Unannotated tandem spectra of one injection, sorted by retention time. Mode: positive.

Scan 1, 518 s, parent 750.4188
mz = [709.375, 710.378, 712.392, 711.373, 695.339, 693.337, 653.305, 471.138, 679.471, 333.090, 108.084, 547.696, 581.324, 710.595, 710.457, 283.258, 537.917, 690.891, 137.099, 708.952, 450.153, 426.352, 693.248, 132.982, 232.138, 387.214, 233.200, 251.057, 622.252, 677.328, 538.379, 631.485, 699.808, 467.168, 575.914, 637.858]
intensity = [1000, 523, 321, 309, 253, 202, 140, 131, 131, 110, 105, 103, 94, 92, 91, 89, 89, 86, 84, 82, 80, 79, 79, 77, 77, 77, 75, 75, 75, 75, 73, 73, 73, 72, 72, 72]

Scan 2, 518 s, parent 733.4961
mz = [561.348, 108.082, 450.214, 650.476, 218.937, 730.520, 255.190, 280.081, 201.161, 729.990, 420.300, 721.438, 731.494, 714.782, 207.104, 433.263, 440.272, 190.160, 449.206, 465.298, 649.441, 129.986, 136.115, 150.125, 151.068, 562.362, 603.358, 615.444, 731.559, 130.158, 453.682, 730.334, 731.803, 643.939, 670.949, 174.128]
intensity = [1000, 989, 877, 734, 653, 602, 561, 541, 531, 531, 520, 520, 520, 500, 479, 479, 469, 459, 459, 459, 459, 449, 449, 449, 449, 449, 449, 449, 438, 418, 418, 418, 418, 408, 408, 398]

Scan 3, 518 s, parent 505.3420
mz = [139.080, 174.122, 256.830, 217.121, 456.284, 457.394, 98.997, 155.082, 468.291, 503.420, 101.023, 301.196, 331.224, 452.449, 301.172, 313.241, 503.305, 131.086, 252.872, 429.275, 465.320, 243.127, 151.967, 185.097, 171.107, 250.172, 502.367, 503.353, 324.715, 467.390, 247.134, 375.195, 378.068, 187.153, 288.065, 283.127]
intensity = [1000, 933, 865, 831, 780, 780, 763, 763, 746, 746, 729, 729, 695, 695, 678, 678, 678, 661, 661, 661, 661, 644, 627, 627, 610, 610, 593, 593, 577, 577, 559, 559, 559, 542, 542, 526]

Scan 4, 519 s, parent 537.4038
mz = [369.200, 123.113, 535.329, 535.390, 493.354, 219.934, 489.434, 122.101, 161.118, 370.204, 377.462, 267.005, 404.298, 438.141, 282.269, 178.132, 197.975, 300.175, 474.116, 336.823, 489.471, 505.868, 225.061, 340.122, 352.294, 424.239, 494.088, 252.040, 271.797, 328.947]
intensity = [1000, 787, 767, 748, 602, 554, 534, 515, 515, 476, 466, 456, 456, 456, 437, 427, 418, 418, 418, 408, 408, 408, 398, 389, 389, 389, 389, 379, 379, 379]

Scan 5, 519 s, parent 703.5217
mz = [701.503, 664.334, 591.386, 122.100, 700.494, 701.408, 700.441, 184.113, 444.305, 530.333, 592.370, 293.236, 461.266, 485.753, 333.177, 130.163, 450.019, 536.322, 367.127, 463.181, 479.261, 391.290, 474.333, 191.034, 219.105, 256.132, 701.975, 605.164, 676.923, 700.136, 436.439, 691.866, 137.134, 455.015, 508.359, 595.718]
intensity = [1000, 472, 446, 425, 352, 352, 332, 321, 321, 306, 306, 301, 295, 290, 285, 280, 280, 275, 270, 270, 264, 259, 259, 254, 254, 254, 254, 249, 249, 249, 244, 244, 238, 238, 238, 238]

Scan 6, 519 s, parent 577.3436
mz = [242.954, 240.958, 577.349, 411.149, 168.936, 222.944, 409.145, 575.406, 186.948, 122.099, 534.347, 184.924, 240.997, 574.369, 140.955, 307.117, 575.343, 249.119, 362.415, 164.929, 187.109, 375.199, 297.155, 461.251, 124.944, 170.936, 196.941, 200.143, 229.164, 307.226, 402.200, 240.895, 308.110, 182.946, 327.202, 357.171]
intensity = [1000, 899, 586, 505, 495, 380, 332, 317, 279, 269, 240, 231, 212, 212, 207, 207, 207, 202, 202, 197, 197, 197, 192, 192, 188, 188, 183, 183, 183, 183, 183, 178, 178, 173, 173, 173]

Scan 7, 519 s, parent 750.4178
mz = [709.385, 710.381, 711.381, 693.352, 695.344, 694.350, 712.382, 712.435, 639.275, 653.327, 137.108, 408.756, 462.676, 747.018, 434.247, 554.393, 628.734, 212.141, 687.794, 201.096, 351.081, 370.227, 445.269, 747.192, 747.563, 269.865, 331.146, 525.582, 331.176, 467.302, 471.138, 614.330, 678.198, 706.809, 714.338, 251.090]
intensity = [1000, 658, 621, 392, 336, 213, 198, 114, 112, 105, 101, 101, 101, 99, 97, 97, 96, 90, 88, 86, 86, 86, 86, 86, 86, 85, 85, 85, 83, 83, 83, 83, 81, 81, 81, 79]

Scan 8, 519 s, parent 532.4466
mz = [143.014, 104.996, 139.078, 115.024, 529.429, 363.784, 162.028, 313.143, 177.169, 109.100, 111.118, 215.181, 436.281, 133.028, 248.130, 491.340, 134.105, 161.028, 191.177, 232.733, 271.141, 144.074, 68.083, 144.017, 217.805, 145.015, 268.226, 329.189, 197.117, 94.968, 137.176, 270.326, 401.876, 408.664, 179.034, 529.460]
intensity = [1000, 288, 279, 209, 206, 155, 151, 151, 146, 142, 136, 136, 136, 133, 133, 133, 130, 127, 127, 127, 127, 124, 118, 118, 118, 115, 115, 115, 112, 109, 109, 109, 109, 109, 106, 106]

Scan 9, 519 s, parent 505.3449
mz = [147.112, 110.105, 177.161, 220.173, 503.428, 119.085, 297.093, 503.314, 219.099, 257.191, 339.139, 319.148, 372.241, 446.294, 370.664, 371.262, 465.335, 501.405, 267.161, 239.036, 488.375, 304.206, 465.306, 447.262, 467.328, 296.120, 265.132, 483.322, 142.122, 269.208, 480.905, 270.922, 502.364, 463.348]
intensity = [1000, 631, 619, 619, 619, 605, 592, 592, 566, 553, 553, 540, 540, 487, 474, 474, 474, 474, 460, 447, 447, 434, 434, 421, 421, 408, 382, 368, 342, 342, 342, 329, 329, 316]

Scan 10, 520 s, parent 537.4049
mz = [369.207, 370.208, 535.385, 219.147, 424.125, 338.180, 245.171, 336.817, 368.797, 504.307, 371.212, 417.747, 482.448, 490.247, 368.392, 479.105, 147.124, 272.227, 388.085, 480.134, 535.195, 125.896, 230.988, 371.677, 375.266, 499.109, 142.153, 207.248, 229.143, 238.154, 251.039, 285.817, 377.710, 394.470, 282.145, 534.842]
intensity = [1000, 726, 547, 446, 439, 432, 417, 417, 403, 403, 396, 396, 389, 389, 374, 374, 367, 367, 367, 360, 360, 353, 353, 353, 353, 353, 345, 338, 338, 338, 338, 338, 338, 338, 331, 331]

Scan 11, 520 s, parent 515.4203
mz = [143.015, 115.021, 105.002, 161.028, 513.422, 173.132, 127.147, 278.147, 293.220, 172.112, 437.392, 133.032, 184.203, 413.442, 472.311, 220.085, 229.194, 164.077, 463.297, 116.019, 109.065, 185.133, 302.279, 184.981, 274.188, 478.343, 145.010, 160.127, 257.194, 363.177, 411.405, 117.903, 475.296]
intensity = [1000, 829, 505, 456, 348, 289, 240, 235, 235, 221, 221, 211, 211, 206, 206, 201, 196, 191, 191, 186, 181, 181, 181, 177, 177, 177, 172, 172, 172, 172, 167, 162, 157]

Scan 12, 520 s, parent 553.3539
mz = [497.279, 441.218, 498.277, 551.342, 551.632, 499.285, 551.419, 551.461, 550.623, 551.735, 243.121, 299.354, 350.247, 313.180, 229.858, 481.984, 179.178, 333.214, 357.138, 509.343, 122.096, 391.232, 286.952, 497.345, 498.731, 75.968, 156.075, 350.202, 551.387, 143.085, 298.351, 355.027, 393.431, 462.005, 511.389, 235.044]
intensity = [1000, 392, 304, 257, 223, 218, 167, 143, 133, 122, 120, 116, 111, 109, 107, 101, 99, 99, 99, 99, 96, 96, 94, 92, 92, 90, 90, 90, 90, 88, 86, 86, 86, 86, 83, 81]

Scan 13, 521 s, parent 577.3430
mz = [240.960, 242.954, 168.940, 575.394, 411.141, 186.944, 410.144, 409.139, 170.936, 311.118, 577.341, 186.104, 307.098, 242.151, 178.936, 122.923, 172.164, 391.188, 243.966, 161.131, 164.963, 539.437, 190.938, 476.308, 487.330, 171.937, 149.130, 171.077, 516.515, 196.954, 222.953, 242.901, 186.131, 194.952, 201.193, 350.213]
intensity = [1000, 349, 281, 240, 207, 190, 190, 163, 151, 147, 137, 135, 132, 127, 120, 118, 118, 118, 113, 111, 111, 111, 106, 106, 106, 103, 101, 99, 99, 96, 94, 94, 91, 89, 89, 89]

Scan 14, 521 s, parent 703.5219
mz = [703.513, 591.383, 701.515, 592.390, 664.337, 479.257, 517.995, 375.192, 593.391, 176.156, 182.056, 235.156, 370.206, 553.368, 699.965, 396.271, 237.080, 461.243, 589.391, 662.503, 393.250, 518.403, 590.295, 295.179, 158.973, 475.105, 500.662, 665.960, 164.082, 512.096, 627.453, 293.107, 394.253, 700.477, 227.195, 480.263]
intensity = [1000, 190, 160, 154, 148, 93, 86, 84, 82, 81, 81, 80, 80, 77, 74, 72, 70, 70, 70, 68, 62, 62, 62, 61, 60, 60, 60, 60, 59, 59, 59, 57, 57, 57, 55, 55]

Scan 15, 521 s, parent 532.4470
mz = [143.015, 487.326, 146.105, 359.813, 491.367, 162.026, 313.232, 391.232, 123.120, 173.113, 126.079, 144.015, 207.208, 375.235, 185.185, 197.109, 369.214, 372.333, 190.160, 489.305, 281.126, 493.352, 523.518, 140.077, 151.154, 105.002, 138.864, 527.675, 442.402, 488.328, 530.453, 115.020, 133.031, 252.894, 429.276]
intensity = [1000, 322, 254, 254, 241, 237, 223, 223, 214, 214, 210, 201, 201, 201, 196, 188, 188, 183, 179, 174, 170, 170, 170, 165, 165, 161, 161, 161, 156, 152, 152, 147, 147, 147, 147]

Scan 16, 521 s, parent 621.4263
mz = [240.960, 242.957, 577.333, 170.938, 410.149, 186.945, 619.409, 409.149, 411.149, 579.327, 581.494, 578.340, 413.135, 188.979, 224.946, 222.956, 455.198, 537.396, 188.942, 169.205, 324.272, 162.896, 235.886, 131.865, 409.796, 142.942, 325.010, 165.104, 345.155, 399.121, 108.084, 434.654, 229.023, 233.028, 146.941, 215.100]
intensity = [1000, 786, 541, 390, 350, 347, 347, 335, 323, 314, 272, 260, 230, 214, 205, 199, 184, 184, 181, 178, 169, 166, 166, 163, 163, 157, 157, 154, 151, 151, 145, 145, 142, 142, 139, 139]

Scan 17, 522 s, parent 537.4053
mz = [369.209, 370.214, 371.203, 534.395, 482.683, 495.389, 380.212, 435.383, 411.472, 240.154, 227.201, 464.291, 281.048, 476.098, 108.909, 449.419, 529.293, 148.865, 183.916, 281.219, 363.810, 123.113, 296.236, 122.099, 262.158, 306.334, 400.457, 408.241, 467.009, 473.271, 535.281, 127.852, 177.169]
intensity = [1000, 730, 447, 447, 440, 403, 390, 384, 346, 333, 327, 327, 314, 314, 308, 308, 302, 296, 296, 296, 296, 283, 283, 277, 277, 277, 277, 277, 277, 277, 277, 271, 271]

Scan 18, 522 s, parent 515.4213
mz = [143.016, 115.023, 144.022, 133.035, 105.003, 161.031, 515.420, 513.414, 473.327, 325.132, 121.061, 287.103, 271.105, 181.050, 512.172, 137.871, 487.382, 145.012, 90.997, 119.018, 89.914, 157.097, 163.033, 342.092, 71.988, 123.077, 190.871, 307.177, 512.338, 121.009, 219.167, 319.660, 339.073, 318.786, 432.353, 477.319]
intensity = [1000, 409, 371, 268, 231, 229, 143, 130, 123, 121, 119, 116, 114, 110, 110, 105, 103, 101, 94, 94, 92, 92, 88, 88, 86, 83, 83, 83, 83, 81, 79, 79, 79, 77, 77, 77]

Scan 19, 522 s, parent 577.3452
mz = [240.958, 242.955, 409.144, 186.954, 411.133, 168.939, 180.986, 575.380, 577.346, 575.526, 196.946, 241.962, 260.974, 135.051, 224.956, 379.339, 270.188, 354.157, 451.278, 180.940, 222.952, 243.105, 423.194, 243.959, 191.177, 225.950, 409.207, 537.410, 574.546, 451.193, 575.308, 194.949, 410.161, 109.108, 242.835, 413.158]
intensity = [1000, 996, 701, 524, 385, 359, 273, 260, 247, 242, 225, 225, 225, 212, 208, 203, 199, 199, 199, 195, 195, 195, 195, 190, 186, 186, 186, 186, 186, 182, 182, 177, 177, 173, 173, 173]

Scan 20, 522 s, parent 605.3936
mz = [537.401, 603.413, 538.390, 175.162, 539.410, 121.098, 411.117, 332.211, 98.987, 369.205, 495.376, 277.178, 568.459, 573.448, 418.368, 153.054, 282.154, 519.308, 533.344, 583.433, 374.652, 337.195, 401.709, 341.691, 603.358, 193.108, 452.704, 602.467, 538.906, 563.421, 278.020, 545.380, 580.495, 495.256, 373.328, 437.229]
intensity = [1000, 719, 680, 414, 391, 383, 367, 360, 344, 344, 336, 328, 328, 328, 320, 313, 313, 313, 305, 305, 297, 281, 281, 274, 274, 266, 266, 258, 250, 242, 234, 234, 234, 227, 219, 219]

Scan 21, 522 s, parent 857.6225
mz = [756.494, 755.504, 853.586, 855.582, 727.487, 757.507, 596.072, 171.157, 857.617, 147.073, 854.615, 851.564, 594.930, 493.995, 166.130, 219.167, 501.205, 854.866, 143.018, 505.326, 512.681, 179.068, 307.080, 257.162, 614.088, 380.344, 719.463, 261.006, 802.557, 295.011, 795.535, 799.464, 699.383, 702.460, 389.218, 473.795]
intensity = [1000, 886, 428, 428, 394, 383, 354, 349, 349, 337, 337, 332, 320, 303, 286, 286, 286, 280, 274, 274, 274, 269, 263, 257, 257, 251, 251, 240, 240, 234, 234, 234, 229, 229, 223, 223]

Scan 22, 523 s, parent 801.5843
mz = [799.587, 799.520, 537.387, 798.597, 538.394, 543.368, 331.111, 233.018, 222.990, 749.361, 539.390, 218.992, 342.958, 799.873, 632.410, 464.201, 677.347, 728.454, 80.104, 513.167, 538.458, 287.157, 311.230, 457.289, 739.605, 150.130, 241.185, 155.057, 312.105, 510.052, 574.341, 517.256, 751.354, 162.939, 291.222, 679.325]
intensity = [1000, 712, 544, 539, 534, 398, 366, 351, 330, 324, 319, 314, 314, 314, 309, 304, 293, 293, 288, 288, 272, 267, 267, 267, 267, 262, 262, 257, 257, 257, 257, 251, 251, 246, 246, 246]

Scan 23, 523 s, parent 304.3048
mz = [212.237, 259.154, 213.244, 75.895, 143.089, 162.059, 145.098, 211.947, 115.043, 222.962, 233.116, 232.168, 262.126, 204.136, 302.223, 91.057, 301.884, 68.878, 55.934, 116.049, 224.965, 48.059, 194.968, 284.204, 302.182, 225.957, 288.150, 287.120, 206.074, 218.872, 287.154, 244.103, 195.948, 211.125, 234.116]
intensity = [1000, 404, 295, 280, 254, 254, 249, 244, 238, 233, 233, 228, 228, 218, 218, 202, 202, 192, 187, 187, 187, 181, 176, 176, 166, 150, 150, 145, 130, 130, 130, 124, 119, 119, 114]

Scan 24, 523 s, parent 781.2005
mz = [779.524, 301.056, 677.464, 777.579, 377.245, 304.188, 364.277, 402.227, 491.322, 323.161, 255.155, 357.052, 223.059, 515.754, 269.003, 129.984, 359.054, 371.128, 375.211, 401.765, 206.160, 264.160, 349.249, 355.056, 430.072, 741.414, 778.501, 265.063, 365.174, 416.072, 430.105, 122.106, 255.225, 360.024, 432.080, 537.377]
intensity = [1000, 656, 656, 581, 559, 538, 527, 516, 516, 505, 495, 495, 473, 473, 462, 452, 452, 452, 452, 452, 441, 441, 430, 430, 430, 430, 430, 419, 419, 419, 419, 409, 409, 409, 409, 409]

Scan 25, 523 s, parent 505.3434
mz = [503.397, 465.132, 313.228, 195.118, 242.860, 84.906, 274.179, 349.364, 437.238, 75.050, 361.230, 129.859, 502.394, 503.455, 266.192, 436.269, 465.385, 503.305, 503.337, 242.154, 248.146, 447.359, 465.300, 459.385, 502.430, 199.139, 318.331, 447.300, 461.311, 503.323, 218.166, 316.232, 392.172, 467.315, 389.399]
intensity = [1000, 765, 750, 720, 691, 677, 677, 662, 633, 618, 618, 603, 588, 588, 574, 574, 574, 574, 574, 559, 559, 559, 559, 544, 544, 485, 485, 485, 485, 485, 471, 471, 441, 441, 427]

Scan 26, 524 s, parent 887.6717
mz = [885.630, 775.530, 551.276, 777.557, 285.272, 398.285, 183.040, 867.528, 117.093, 159.108, 293.178, 776.539, 97.066, 371.147, 670.466, 703.093, 406.169, 855.669, 151.063, 282.144, 374.282, 279.093, 432.159, 885.545, 307.188, 359.194, 377.180, 216.105, 374.164, 397.226, 583.866, 645.420, 720.478, 779.184, 152.110, 224.068]
intensity = [1000, 772, 609, 528, 455, 415, 406, 406, 398, 398, 398, 390, 382, 382, 382, 382, 366, 366, 358, 350, 350, 341, 341, 341, 333, 333, 333, 325, 325, 325, 325, 325, 325, 325, 317, 317]

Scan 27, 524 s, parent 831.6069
mz = [831.600, 719.469, 829.569, 608.326, 828.564, 391.281, 830.037, 252.874, 692.463, 101.867, 325.107, 829.468, 576.287, 382.171, 298.288, 773.590, 115.075, 464.325, 311.100, 497.247, 607.361, 607.413, 301.867, 303.089, 519.662, 829.224, 259.125, 435.956, 495.318, 742.498, 808.833, 314.225, 615.366, 312.168, 536.354, 737.436]
intensity = [1000, 575, 449, 372, 362, 295, 275, 271, 271, 266, 261, 261, 256, 251, 246, 242, 237, 237, 232, 232, 227, 227, 222, 222, 222, 222, 217, 217, 217, 217, 217, 213, 213, 208, 203, 203]

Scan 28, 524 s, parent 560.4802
mz = [513.380, 412.256, 107.070, 122.097, 197.136, 202.159, 445.000, 557.418, 265.073, 429.354, 435.786, 195.096, 558.350, 219.202, 259.144, 338.110, 548.070, 556.508, 493.265, 519.377, 348.918, 523.389, 193.089, 159.118, 246.222, 318.193, 171.105, 521.379, 187.098, 449.221, 459.313, 466.326, 431.344, 515.330, 558.557, 135.116]
intensity = [1000, 761, 746, 746, 746, 716, 702, 687, 657, 627, 627, 612, 612, 597, 597, 597, 597, 597, 582, 582, 567, 567, 552, 537, 537, 537, 522, 522, 507, 507, 507, 492, 478, 478, 478, 463]

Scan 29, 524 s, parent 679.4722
mz = [679.463, 677.442, 511.253, 235.062, 676.436, 455.196, 135.074, 244.159, 335.199, 512.269, 585.473, 181.056, 306.111, 500.189, 677.453, 141.073, 490.105, 632.467, 206.126, 663.552, 248.096, 268.271, 676.618, 565.356, 204.139, 226.221, 445.281, 539.424, 673.933, 206.964, 247.200, 207.061, 225.079, 676.964, 170.094, 399.140]
intensity = [1000, 237, 159, 150, 144, 142, 125, 123, 119, 119, 117, 114, 114, 114, 112, 110, 110, 110, 106, 102, 100, 97, 97, 95, 93, 93, 93, 93, 93, 91, 91, 89, 89, 89, 87, 85]

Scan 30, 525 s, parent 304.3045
mz = [212.235, 301.881, 304.301, 91.054, 222.960, 131.073, 107.074, 196.955, 212.268, 213.113, 106.064, 194.968, 190.165, 132.082, 150.128, 144.045, 116.051, 193.960, 195.964, 288.260, 231.126, 301.908, 170.091, 198.132, 210.140, 214.950, 213.261, 142.081, 211.084, 145.943, 215.111, 274.135]
intensity = [1000, 386, 312, 252, 252, 248, 243, 243, 243, 233, 223, 223, 218, 208, 208, 203, 198, 193, 188, 188, 183, 183, 178, 173, 173, 173, 163, 158, 144, 134, 104, 79]

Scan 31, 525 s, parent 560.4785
mz = [558.444, 111.118, 287.134, 405.242, 526.554, 191.171, 231.175, 391.231, 295.250, 107.087, 271.836, 87.013, 143.015, 391.183, 558.473, 225.159, 169.974, 296.209, 475.239, 395.387, 442.175, 458.293, 403.230, 447.274, 508.983, 393.174, 542.525, 227.182, 442.459, 219.105, 368.261, 523.412, 205.101, 529.380, 545.696, 557.504]
intensity = [1000, 835, 731, 731, 731, 717, 656, 656, 626, 612, 612, 582, 582, 582, 582, 567, 552, 552, 552, 537, 537, 537, 522, 522, 522, 507, 477, 462, 462, 448, 448, 448, 433, 433, 433, 433]

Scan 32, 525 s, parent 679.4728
mz = [677.452, 163.074, 496.272, 623.383, 551.338, 621.386, 395.114, 399.144, 456.191, 165.057, 477.941, 623.643, 144.150, 145.108, 479.261, 145.070, 593.363, 676.470, 181.055, 481.302, 473.396, 584.245, 143.096, 155.178, 309.137, 677.648, 448.293, 465.351, 455.180, 132.093, 153.046, 677.922, 227.155, 528.355, 537.392, 93.072]
intensity = [1000, 529, 478, 457, 420, 420, 398, 370, 370, 362, 362, 348, 333, 333, 333, 326, 326, 326, 319, 319, 312, 312, 304, 304, 304, 297, 283, 283, 275, 268, 268, 268, 261, 261, 261, 254]

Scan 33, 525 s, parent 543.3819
mz = [540.398, 543.390, 255.215, 541.398, 541.432, 415.264, 199.055, 185.041, 440.352, 329.098, 372.264, 100.031, 105.002, 371.208, 285.171, 345.029, 451.430, 219.012, 245.011, 289.252, 214.120, 218.995, 334.107, 440.164, 179.172, 343.345, 184.935, 283.248, 99.128, 403.135, 497.371, 208.978, 220.980, 234.967, 331.098, 372.210]
intensity = [1000, 591, 530, 447, 432, 394, 371, 364, 364, 356, 356, 341, 341, 341, 333, 333, 326, 318, 303, 295, 288, 288, 288, 288, 280, 280, 265, 265, 258, 258, 258, 250, 250, 250, 250, 250]

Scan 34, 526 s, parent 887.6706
mz = [775.540, 884.609, 844.504, 371.162, 396.341, 533.280, 776.530, 445.283, 186.125, 551.252, 664.422, 105.078, 243.127, 374.301, 198.113, 553.366, 252.922, 375.316, 507.291, 328.171, 373.028, 488.190, 417.233, 458.349, 477.237, 873.036, 191.067, 323.164, 484.788, 552.291, 600.356, 239.106, 264.112, 549.324, 581.061, 645.396]
intensity = [1000, 575, 472, 465, 417, 409, 409, 394, 386, 386, 386, 378, 370, 370, 362, 354, 346, 346, 346, 339, 339, 339, 331, 331, 331, 331, 323, 323, 323, 323, 323, 315, 315, 315, 315, 315]

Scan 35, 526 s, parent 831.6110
mz = [828.546, 391.281, 719.460, 267.083, 720.488, 173.818, 104.123, 293.141, 507.256, 111.053, 371.880, 805.045, 497.984, 829.493, 590.318, 154.090, 219.181, 165.154, 193.086, 245.099, 306.191, 775.588, 829.589, 157.106, 305.143, 676.452, 704.556, 175.130, 554.856, 239.093, 298.144, 739.486, 233.073, 311.230, 757.553, 177.137]
intensity = [1000, 770, 740, 670, 640, 630, 550, 540, 520, 500, 480, 470, 460, 460, 450, 440, 440, 430, 430, 430, 430, 430, 430, 420, 420, 420, 420, 410, 410, 400, 400, 400, 390, 390, 390, 380]

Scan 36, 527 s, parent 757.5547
mz = [754.452, 714.400, 249.084, 253.070, 670.435, 155.186, 330.258, 720.472, 603.383, 174.136, 439.242, 754.538, 239.165, 301.123, 713.389, 312.140, 692.646, 712.384, 590.347, 722.974, 754.587, 754.669, 755.474, 280.162, 346.211, 241.096, 728.706, 542.229, 699.667, 452.229, 535.290, 628.055, 139.073, 364.178, 482.184, 641.322]
intensity = [1000, 984, 920, 920, 905, 841, 841, 841, 793, 778, 778, 778, 762, 714, 714, 682, 682, 682, 651, 651, 651, 651, 651, 635, 635, 619, 619, 587, 587, 571, 571, 571, 555, 555, 555, 555]

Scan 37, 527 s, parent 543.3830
mz = [540.400, 543.381, 524.483, 137.139, 430.484, 364.190, 178.935, 139.007, 540.340, 540.835, 145.101, 540.168, 112.076, 237.061, 481.848, 540.566, 142.992, 167.034, 541.425, 133.099, 102.130, 104.972, 169.019, 180.947, 319.767, 382.201, 106.994, 219.969, 237.162, 415.292, 107.085, 171.116, 213.160, 218.993, 254.221, 353.307]
intensity = [1000, 457, 321, 310, 310, 304, 288, 283, 277, 272, 266, 266, 261, 261, 255, 250, 245, 239, 239, 234, 223, 223, 223, 223, 223, 217, 212, 212, 212, 212, 207, 207, 207, 207, 207, 207]

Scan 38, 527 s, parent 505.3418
mz = [503.314, 503.428, 472.393, 95.938, 163.142, 475.304, 222.120, 465.323, 502.926, 252.156, 323.211, 121.087, 207.904, 305.116, 430.290, 451.421, 459.372, 285.204, 376.264, 294.126, 503.370, 432.332, 162.863, 422.237, 400.465, 172.870, 459.266, 502.405, 219.214, 323.243, 443.293, 398.663, 93.074, 449.259, 392.224, 463.734]
intensity = [1000, 756, 543, 511, 489, 489, 479, 468, 468, 457, 457, 447, 447, 447, 436, 436, 425, 415, 415, 394, 383, 362, 351, 351, 341, 330, 319, 319, 309, 298, 287, 266, 255, 255, 245, 223]

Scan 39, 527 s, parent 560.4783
mz = [402.255, 211.099, 333.351, 104.994, 506.494, 512.807, 536.119, 519.362, 358.085, 454.548, 255.203, 452.920, 485.288, 353.243, 558.458, 322.260, 546.403, 120.089, 219.108, 308.207, 391.227, 521.386, 286.200, 448.277, 149.132, 258.187, 557.465, 106.992, 297.217, 521.424, 515.442, 313.125, 474.341, 485.371, 163.148, 339.095]
intensity = [1000, 911, 731, 672, 672, 672, 672, 657, 627, 627, 612, 612, 612, 597, 597, 567, 567, 552, 552, 552, 537, 537, 522, 522, 507, 507, 507, 492, 492, 492, 463, 448, 448, 448, 433, 433]

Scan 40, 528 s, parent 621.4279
mz = [621.423, 411.140, 240.958, 577.331, 242.956, 619.380, 409.147, 579.329, 578.334, 619.435, 168.935, 243.953, 188.947, 618.433, 537.407, 331.099, 222.963, 218.984, 156.137, 580.339, 265.038, 311.298, 283.265, 343.187, 172.946, 190.946, 591.281, 54.906, 117.100, 316.056, 344.076, 441.807, 549.852, 204.962, 224.943, 595.319]
intensity = [1000, 480, 447, 423, 373, 330, 238, 197, 179, 175, 168, 159, 153, 133, 131, 116, 111, 107, 102, 100, 96, 96, 94, 94, 92, 89, 87, 85, 85, 83, 83, 83, 83, 81, 81, 81]

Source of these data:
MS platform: maXis
Sample: dose: 10 µM; run type: standard; extract: methanol
Study: NIH Pharmacologically Active Library
Accession: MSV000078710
